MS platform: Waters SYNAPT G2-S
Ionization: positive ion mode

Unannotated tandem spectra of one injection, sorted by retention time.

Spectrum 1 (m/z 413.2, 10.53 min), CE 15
105.1 : 63
133.0 : 60
165.1 : 55
175.0 : 70
198.1 : 54
237.1 : 82
251.0 : 82
270.7 : 84
357.2 : 100
413.2 : 53

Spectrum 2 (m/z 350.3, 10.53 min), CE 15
59.0 : 15
87.1 : 99
88.1 : 10
89.0 : 12
115.1 : 18
115.1 : 100
116.1 : 10
143.1 : 29
171.1 : 50
350.3 : 20

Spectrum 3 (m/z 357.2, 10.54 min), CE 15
119.0 : 48
121.0 : 24
137.0 : 27
179.0 : 56
179.1 : 31
195.0 : 28
195.0 : 100
233.1 : 30
255.1 : 38
297.0 : 32

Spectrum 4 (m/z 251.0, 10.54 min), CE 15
81.0 : 8
99.0 : 46
123.0 : 8
135.1 : 6
163.1 : 6
195.0 : 100
195.0 : 12
196.0 : 16
210.1 : 6
244.3 : 8

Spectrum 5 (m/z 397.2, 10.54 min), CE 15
119.0 : 34
119.1 : 15
121.0 : 18
179.0 : 100
195.0 : 28
219.1 : 14
239.1 : 14
255.1 : 23
381.3 : 44
397.2 : 99

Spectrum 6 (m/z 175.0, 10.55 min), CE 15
77.0 : 27
91.1 : 24
100.0 : 15
119.0 : 31
119.0 : 16
119.1 : 12
137.1 : 100
147.5 : 22
155.0 : 14
162.1 : 11

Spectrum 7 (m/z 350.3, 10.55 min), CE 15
59.0 : 13
87.1 : 94
88.1 : 11
89.0 : 10
115.1 : 39
115.1 : 100
116.1 : 14
143.1 : 36
171.1 : 59
350.3 : 20

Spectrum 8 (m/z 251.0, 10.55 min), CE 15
81.0 : 13
99.0 : 33
111.1 : 15
131.5 : 13
166.9 : 21
193.0 : 35
195.0 : 100
195.0 : 28
196.0 : 25
213.0 : 14

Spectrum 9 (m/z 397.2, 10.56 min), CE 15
119.0 : 26
137.0 : 23
169.1 : 13
179.0 : 98
195.0 : 58
197.1 : 15
221.1 : 16
237.1 : 13
381.3 : 66
397.2 : 100

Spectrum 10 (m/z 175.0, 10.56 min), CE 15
105.1 : 14
108.0 : 15
114.0 : 13
121.0 : 15
133.1 : 14
135.1 : 36
137.0 : 16
137.1 : 74
137.1 : 100
139.1 : 22

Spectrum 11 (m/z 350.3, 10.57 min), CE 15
59.0 : 15
87.1 : 78
89.0 : 9
91.0 : 8
115.1 : 25
115.1 : 100
143.1 : 34
171.1 : 66
172.1 : 12
350.3 : 17

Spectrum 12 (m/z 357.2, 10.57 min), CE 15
75.0 : 44
91.1 : 19
119.0 : 69
136.1 : 16
137.0 : 17
179.0 : 100
195.0 : 29
221.6 : 17
237.1 : 19
256.1 : 17
